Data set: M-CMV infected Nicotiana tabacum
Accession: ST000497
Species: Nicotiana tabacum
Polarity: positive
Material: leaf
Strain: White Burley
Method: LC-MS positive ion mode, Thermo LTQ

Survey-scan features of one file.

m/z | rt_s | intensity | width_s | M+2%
782.6 | 358 | 6.2e4 | 4 | -
809.8 | 358 | 5.8e4 | 3 | -
784.7 | 358 | 4.2e4 | 3 | -
90.9 | 358 | 3.5e4 | 28 | -
864.8 | 358 | 3.3e4 | 7 | -
832.8 | 358 | 2.9e4 | 2 | -
781.7 | 358 | 2.5e4 | 2 | -
878.7 | 358 | 2.3e4 | 2 | -
857.2 | 358 | 2.1e4 | 3 | -
930.6 | 358 | 2.1e4 | 3 | -
760.0 | 358 | 1.9e4 | 3 | -
623.5 | 358 | 1.7e4 | 2 | -
970.7 | 358 | 1.6e4 | 3 | -
667.7 | 358 | 1.5e4 | 5 | -
819.9 | 358 | 1.4e4 | 2 | -
808.8 | 358 | 6.0e4 | 2 | -
306.4 | 358 | 5.7e4 | 2 | -
789.0 | 358 | 5.1e4 | 3 | -
917.5 | 358 | 4.3e4 | 3 | -
369.4 | 358 | 2.7e4 | 2 | -
105.1 | 358 | 1.9e4 | 4 | -
936.9 | 358 | 1.8e4 | 4 | -
703.6 | 358 | 1.6e4 | 2 | -
122.9 | 358 | 1.6e4 | 3 | -
666.8 | 358 | 1.5e4 | 3 | -
900.1 | 358 | 1.5e4 | 3 | -
923.7 | 358 | 1.4e4 | 3 | -
844.8 | 358 | 1.4e4 | 2 | -
899.1 | 358 | 1.3e4 | 6 | -
865.5 | 358 | 6.4e4 | 3 | -
955.9 | 358 | 5.5e4 | 2 | -
226.6 | 358 | 1.8e4 | 2 | -
682.8 | 358 | 1.8e4 | 5 | -
884.9 | 358 | 1.5e4 | 3 | -
867.7 | 358 | 1.3e4 | 3 | -
775.6 | 359 | 3.5e4 | 4 | -
774.3 | 360 | 1.8e4 | 2 | -
688.5 | 360 | 1.5e4 | 4 | -
335.5 | 360 | 1.5e4 | 3 | -
413.5 | 360 | 6.4e4 | 2 | -
774.9 | 360 | 4.3e4 | 3 | -
803.2 | 360 | 3.4e4 | 2 | -
310.5 | 360 | 1.5e4 | 3 | -
713.8 | 361 | 5.0e4 | 3 | -
550.9 | 361 | 1.4e4 | 2 | -
388.2 | 361 | 5.7e4 | 2 | -
696.7 | 361 | 5.1e4 | 3 | 18
866.5 | 361 | 2.2e4 | 6 | -
371.3 | 361 | 1.9e4 | 2 | -
842.3 | 361 | 1.4e4 | 3 | -
815.8 | 362 | 6.7e4 | 3 | -
808.5 | 362 | 2.6e4 | 3 | -
895.0 | 362 | 1.3e4 | 9 | -
381.5 | 362 | 5.6e4 | 2 | -
658.1 | 362 | 1.8e4 | 1 | -
359.3 | 362 | 1.7e4 | 2 | -
627.9 | 362 | 1.5e4 | 6 | -
659.4 | 363 | 1.4e4 | 2 | -
954.9 | 363 | 1.4e4 | 5 | -
862.7 | 363 | 1.3e4 | 3 | -
804.3 | 363 | 4.3e4 | 3 | -
905.8 | 363 | 2.6e4 | 12 | -
658.5 | 363 | 1.8e4 | 3 | -
324.4 | 363 | 1.7e4 | 2 | -
786.7 | 363 | 1.5e4 | 3 | -
607.7 | 363 | 5.4e4 | 2 | -
801.7 | 363 | 4.4e4 | 2 | -
887.8 | 363 | 4.0e4 | 3 | -
949.9 | 363 | 2.0e4 | 4 | -
924.0 | 363 | 1.9e4 | 5 | -
820.7 | 363 | 1.5e4 | 6 | -
968.1 | 363 | 1.5e4 | 2 | -
104.1 | 363 | 1.4e4 | 3 | -
721.9 | 363 | 1.4e4 | 4 | -
96.1 | 364 | 7.3e4 | 4 | -
181.0 | 364 | 3.8e4 | 6 | -
896.0 | 364 | 3.1e4 | 4 | -
903.9 | 364 | 2.3e4 | 4 | -
201.0 | 364 | 2.1e4 | 5 | -
896.9 | 364 | 1.9e4 | 5 | -
664.5 | 364 | 1.5e4 | 4 | -
305.3 | 364 | 1.5e4 | 5 | -
759.5 | 364 | 1.4e4 | 8 | -
298.4 | 364 | 1.3e4 | 2 | -
702.6 | 364 | 3.3e4 | 6 | 27
705.9 | 364 | 2.9e4 | 3 | -
906.6 | 364 | 2.5e4 | 3 | -
922.0 | 364 | 2.4e4 | 4 | -
911.9 | 364 | 2.1e4 | 4 | -
938.6 | 364 | 2.0e4 | 6 | -
939.7 | 364 | 1.9e4 | 3 | -
683.7 | 364 | 1.7e4 | 4 | -
200.2 | 364 | 1.7e4 | 6 | -
685.8 | 364 | 1.5e4 | 4 | -
945.9 | 364 | 1.4e4 | 4 | -
180.1 | 365 | 5.7e4 | 5 | -
881.9 | 365 | 4.4e4 | 3 | -
850.7 | 365 | 4.1e4 | 6 | -
880.7 | 365 | 3.6e4 | 3 | -
301.3 | 365 | 3.0e4 | 5 | -
462.2 | 365 | 2.4e4 | 3 | -
336.5 | 365 | 2.3e4 | 3 | -
849.9 | 365 | 2.1e4 | 3 | -
835.7 | 365 | 1.8e4 | 4 | -
683.3 | 365 | 1.8e4 | 5 | -
633.8 | 365 | 1.8e4 | 3 | -
853.9 | 365 | 1.7e4 | 4 | -
854.7 | 365 | 1.7e4 | 4 | -
935.9 | 365 | 1.6e4 | 4 | -
958.0 | 365 | 1.6e4 | 3 | -
924.8 | 365 | 1.5e4 | 6 | -
968.9 | 365 | 1.5e4 | 4 | -
537.5 | 365 | 1.4e4 | 5 | -
920.7 | 365 | 1.4e4 | 6 | -
685.5 | 365 | 1.4e4 | 4 | -
770.1 | 365 | 1.3e4 | 3 | -
165.1 | 365 | 1.3e4 | 5 | -
814.8 | 365 | 6.1e4 | 5 | -
951.9 | 365 | 5.7e4 | 3 | -
851.8 | 365 | 3.6e4 | 4 | -
904.8 | 365 | 3.4e4 | 4 | -
908.6 | 365 | 3.0e4 | 5 | -
912.4 | 365 | 2.7e4 | 4 | -
883.3 | 365 | 2.5e4 | 4 | -
946.4 | 365 | 2.1e4 | 4 | -
940.5 | 365 | 2.0e4 | 5 | -
337.5 | 365 | 2.0e4 | 2 | -
980.3 | 365 | 1.9e4 | 4 | -
766.4 | 365 | 1.8e4 | 3 | -
901.3 | 365 | 1.8e4 | 4 | -
929.8 | 365 | 1.7e4 | 6 | -
164.2 | 365 | 1.7e4 | 4 | -
972.0 | 365 | 1.6e4 | 3 | -
936.6 | 365 | 1.6e4 | 4 | -
893.9 | 365 | 1.6e4 | 4 | -
956.9 | 365 | 1.5e4 | 15 | -
843.8 | 365 | 1.5e4 | 9 | -
684.6 | 365 | 1.4e4 | 6 | -
338.4 | 365 | 1.3e4 | 3 | -
780.3 | 366 | 1.5e4 | 4 | -
785.8 | 366 | 1.5e4 | 4 | -
536.3 | 366 | 1.4e4 | 5 | -
975.7 | 366 | 1.3e4 | 4 | -
639.7 | 366 | 3.4e4 | 3 | -
985.4 | 366 | 1.8e4 | 3 | -
828.4 | 367 | 3.9e4 | 2 | -
409.9 | 367 | 7.4e4 | 3 | -
620.6 | 367 | 4.7e4 | 2 | -
696.7 | 367 | 4.6e4 | 2 | -
265.0 | 367 | 3.5e4 | 2 | -
866.0 | 367 | 3.1e4 | 4 | -
153.1 | 367 | 2.6e4 | 2 | -
863.1 | 367 | 2.3e4 | 2 | -
829.1 | 367 | 2.3e4 | 4 | -
821.6 | 367 | 2.1e4 | 3 | -
584.9 | 367 | 2.0e4 | 3 | -
862.1 | 367 | 1.7e4 | 3 | -
619.6 | 367 | 1.6e4 | 4 | -
875.2 | 367 | 1.5e4 | 3 | -
567.5 | 367 | 5.5e4 | 2 | -
865.1 | 367 | 3.2e4 | 3 | -
495.7 | 367 | 2.0e4 | 3 | -
873.8 | 367 | 2.0e4 | 3 | -
459.4 | 367 | 1.9e4 | 2 | -
297.4 | 367 | 1.8e4 | 3 | -
615.4 | 367 | 1.5e4 | 5 | -
801.2 | 368 | 2.8e4 | 2 | -
433.4 | 368 | 2.7e4 | 4 | -
454.0 | 368 | 2.5e4 | 3 | -
426.3 | 368 | 2.5e4 | 4 | -
416.4 | 368 | 1.9e4 | 3 | -
440.4 | 368 | 1.6e4 | 3 | -
688.8 | 368 | 1.6e4 | 5 | -
945.2 | 368 | 1.6e4 | 2 | -
689.8 | 368 | 2.2e4 | 2 | -
829.8 | 368 | 1.6e4 | 7 | -
817.8 | 369 | 6.8e4 | 2 | 26
612.3 | 369 | 6.7e4 | 3 | -
789.8 | 369 | 2.8e4 | 2 | -
790.9 | 369 | 2.6e4 | 3 | -
911.6 | 369 | 2.6e4 | 8 | -
855.8 | 369 | 2.4e4 | 9 | -
950.2 | 369 | 1.9e4 | 4 | -
96.0 | 369 | 7.4e4 | 2 | -
908.4 | 369 | 3.9e4 | 9 | -
614.8 | 369 | 3.6e4 | 4 | -
939.6 | 369 | 3.0e4 | 10 | -
797.7 | 369 | 2.8e4 | 5 | -
536.2 | 369 | 1.6e4 | 6 | -
303.6 | 369 | 1.6e4 | 4 | -
857.9 | 369 | 1.6e4 | 5 | -
598.9 | 369 | 1.6e4 | 3 | -
932.2 | 369 | 1.3e4 | 2 | -
583.5 | 369 | 1.3e4 | 3 | -
301.4 | 369 | 2.0e4 | 8 | -
741.6 | 369 | 2.0e4 | 2 | -
849.9 | 369 | 1.4e4 | 10 | -
913.5 | 370 | 2.5e4 | 3 | -
964.6 | 370 | 2.1e4 | 5 | -
919.8 | 370 | 1.5e4 | 8 | -
971.0 | 370 | 1.4e4 | 6 | -
683.4 | 370 | 1.4e4 | 3 | -
987.8 | 370 | 6.1e4 | 3 | -
792.0 | 370 | 5.2e4 | 5 | -
982.2 | 370 | 4.5e4 | 5 | 23
586.4 | 370 | 4.0e4 | 5 | -
786.4 | 370 | 3.9e4 | 5 | -
903.8 | 370 | 2.8e4 | 10 | -
766.0 | 370 | 2.6e4 | 5 | -
551.6 | 370 | 2.6e4 | 2 | -
835.1 | 370 | 1.4e4 | 7 | -
392.3 | 370 | 1.3e4 | 6 | -
922.2 | 370 | 1.3e4 | 4 | -
699.7 | 371 | 6.7e4 | 9 | -
962.5 | 371 | 5.7e4 | 4 | -
906.2 | 371 | 5.2e4 | 8 | -
881.0 | 371 | 4.9e4 | 5 | -
698.5 | 371 | 3.3e4 | 3 | -
633.8 | 371 | 3.1e4 | 5 | -
629.5 | 371 | 1.9e4 | 6 | -
823.9 | 371 | 1.6e4 | 4 | -
826.5 | 371 | 1.5e4 | 3 | -
575.8 | 371 | 1.3e4 | 1 | -
915.6 | 371 | 6.5e4 | 9 | -
885.7 | 371 | 4.8e4 | 8 | -
904.8 | 371 | 4.8e4 | 8 | -
883.0 | 371 | 4.5e4 | 5 | -
981.1 | 371 | 3.0e4 | 9 | -
938.7 | 371 | 2.8e4 | 4 | -
876.7 | 371 | 2.1e4 | 9 | -
961.9 | 371 | 2.1e4 | 5 | -
877.8 | 371 | 1.9e4 | 9 | -
834.8 | 371 | 1.7e4 | 8 | -
930.2 | 371 | 1.6e4 | 5 | -
965.7 | 371 | 1.4e4 | 8 | -
704.6 | 371 | 1.4e4 | 4 | -
882.1 | 372 | 5.4e4 | 11 | 25
851.8 | 372 | 3.4e4 | 7 | -
953.8 | 372 | 3.3e4 | 5 | -
95.7 | 372 | 2.8e4 | 2 | -
820.6 | 372 | 2.2e4 | 4 | -
683.8 | 372 | 1.5e4 | 4 | -
950.8 | 372 | 1.5e4 | 5 | -
762.4 | 372 | 1.5e4 | 7 | -
803.8 | 372 | 5.3e4 | 4 | -
792.9 | 372 | 2.9e4 | 4 | -
793.9 | 372 | 2.7e4 | 6 | -
639.7 | 372 | 2.6e4 | 4 | -
940.6 | 372 | 2.4e4 | 8 | -
955.9 | 372 | 2.3e4 | 7 | -
912.0 | 372 | 2.2e4 | 4 | -
910.5 | 372 | 1.7e4 | 8 | -
785.6 | 372 | 1.7e4 | 10 | -
787.5 | 372 | 1.5e4 | 6 | -
976.9 | 372 | 1.4e4 | 8 | -
912.7 | 373 | 2.9e4 | 6 | -
864.2 | 373 | 2.5e4 | 3 | -
984.2 | 373 | 1.9e4 | 5 | -
985.5 | 373 | 1.7e4 | 8 | -
192.3 | 373 | 1.4e4 | 10 | -
815.8 | 373 | 6.0e4 | 3 | -
798.5 | 373 | 5.7e4 | 5 | -
913.9 | 373 | 5.5e4 | 7 | -
925.8 | 373 | 4.3e4 | 4 | -
880.5 | 373 | 3.5e4 | 3 | -
599.7 | 373 | 3.0e4 | 5 | -
624.5 | 373 | 2.5e4 | 3 | -
921.7 | 373 | 2.2e4 | 2 | -
807.7 | 373 | 1.5e4 | 7 | -
601.5 | 373 | 1.4e4 | 10 | -
164.9 | 373 | 1.3e4 | 6 | -
409.2 | 373 | 6.5e4 | 2 | -
594.4 | 373 | 6.1e4 | 4 | 14
810.7 | 373 | 4.3e4 | 3 | -
809.8 | 373 | 4.1e4 | 4 | -
585.7 | 373 | 3.2e4 | 4 | -
626.5 | 373 | 3.1e4 | 4 | -
627.4 | 373 | 2.8e4 | 7 | -
800.5 | 373 | 2.6e4 | 5 | -
593.8 | 373 | 2.5e4 | 5 | -
844.8 | 373 | 2.2e4 | 4 | -
902.7 | 373 | 2.1e4 | 9 | -
584.5 | 373 | 1.9e4 | 7 | -
592.7 | 373 | 1.6e4 | 8 | -
686.5 | 373 | 1.4e4 | 6 | -
728.6 | 373 | 1.3e4 | 9 | -
923.6 | 373 | 1.3e4 | 4 | -
953.0 | 373 | 1.3e4 | 3 | -
794.3 | 374 | 1.6e4 | 4 | -
992.9 | 374 | 1.4e4 | 9 | -
824.6 | 374 | 1.4e4 | 4 | -
914.5 | 374 | 6.9e4 | 9 | -
850.7 | 374 | 4.4e4 | 7 | -
930.6 | 374 | 3.1e4 | 4 | -
839.9 | 374 | 2.8e4 | 5 | -
600.6 | 374 | 2.0e4 | 4 | -
703.6 | 374 | 1.8e4 | 4 | -
429.6 | 374 | 1.8e4 | 4 | -
835.9 | 374 | 1.6e4 | 8 | -
664.5 | 374 | 1.4e4 | 8 | -
845.5 | 375 | 6.0e4 | 5 | 27
747.8 | 375 | 3.8e4 | 4 | -
842.6 | 375 | 2.1e4 | 5 | -
419.4 | 375 | 1.7e4 | 4 | -
910.0 | 375 | 1.6e4 | 4 | -
796.7 | 375 | 1.5e4 | 9 | -
888.7 | 375 | 4.4e4 | 7 | -
784.5 | 375 | 4.3e4 | 3 | -
938.9 | 375 | 3.0e4 | 4 | -
918.6 | 375 | 2.8e4 | 6 | -
628.5 | 375 | 2.8e4 | 7 | -
780.1 | 375 | 2.5e4 | 4 | -
788.8 | 375 | 2.1e4 | 7 | -
791.9 | 375 | 1.6e4 | 5 | -
922.4 | 375 | 1.4e4 | 3 | -
870.8 | 375 | 1.3e4 | 5 | -
729.6 | 375 | 1.3e4 | 4 | -
889.8 | 376 | 5.7e4 | 7 | -
980.0 | 376 | 3.4e4 | 7 | -
789.8 | 376 | 3.1e4 | 6 | -
912.5 | 376 | 2.3e4 | 1 | -
836.7 | 376 | 2.1e4 | 9 | -
941.7 | 376 | 1.6e4 | 7 | -
856.4 | 376 | 1.4e4 | 4 | -
822.6 | 376 | 1.4e4 | 10 | -
763.7 | 376 | 4.5e4 | 2 | -
784.0 | 376 | 2.9e4 | 5 | -
933.4 | 376 | 2.3e4 | 3 | -
638.6 | 376 | 2.2e4 | 4 | -
840.5 | 377 | 6.7e4 | 5 | -
974.6 | 377 | 3.6e4 | 3 | -
932.4 | 377 | 2.4e4 | 2 | -
885.1 | 377 | 2.3e4 | 6 | -
862.2 | 377 | 1.4e4 | 4 | -
937.9 | 377 | 3.9e4 | 5 | -
698.5 | 377 | 2.6e4 | 2 | -
863.4 | 377 | 1.5e4 | 5 | -
385.5 | 377 | 3.0e4 | 2 | 27
141.0 | 377 | 2.5e4 | 8 | -
864.6 | 377 | 2.2e4 | 5 | -
905.7 | 377 | 2.0e4 | 2 | -
880.0 | 378 | 6.5e4 | 11 | -
881.4 | 378 | 3.9e4 | 6 | -
854.2 | 378 | 2.6e4 | 5 | -
909.5 | 378 | 1.7e4 | 3 | -
919.5 | 378 | 1.4e4 | 3 | -
93.0 | 379 | 4.8e4 | 16 | -
204.1 | 379 | 4.6e4 | 25 | -
200.9 | 379 | 4.0e4 | 14 | -
139.1 | 379 | 2.9e4 | 10 | -
186.9 | 380 | 4.5e4 | 14 | -
203.1 | 380 | 3.8e4 | 19 | -
287.0 | 380 | 2.1e4 | 29 | -
303.5 | 380 | 1.6e4 | 5 | -
205.1 | 381 | 6.9e4 | 15 | -
105.1 | 381 | 2.2e4 | 19 | -
305.2 | 381 | 2.0e4 | 35 | -
105.9 | 382 | 6.1e4 | 14 | -
195.2 | 382 | 5.0e4 | 5 | -
97.8 | 382 | 4.3e4 | 17 | -
179.5 | 382 | 2.3e4 | 3 | -
286.1 | 382 | 1.3e4 | 4 | -
202.1 | 382 | 2.5e4 | 30 | -
196.9 | 383 | 4.6e4 | 24 | -
296.0 | 383 | 1.5e4 | 17 | -
194.0 | 383 | 2.5e4 | 19 | -
295.1 | 384 | 2.9e4 | 7 | -
165.0 | 384 | 2.4e4 | 37 | -
94.1 | 384 | 1.4e4 | 18 | -
186.1 | 387 | 5.0e4 | 30 | -
200.1 | 387 | 2.6e4 | 36 | -
162.2 | 388 | 2.3e4 | 15 | -
188.0 | 388 | 1.8e4 | 22 | -
213.0 | 388 | 2.2e4 | 13 | -
179.3 | 389 | 2.5e4 | 12 | -
195.2 | 391 | 5.5e4 | 11 | -
303.6 | 392 | 2.5e4 | 6 | -
95.2 | 394 | 2.2e4 | 2 | -
209.9 | 397 | 3.3e4 | 31 | -
95.7 | 397 | 4.3e4 | 3 | -
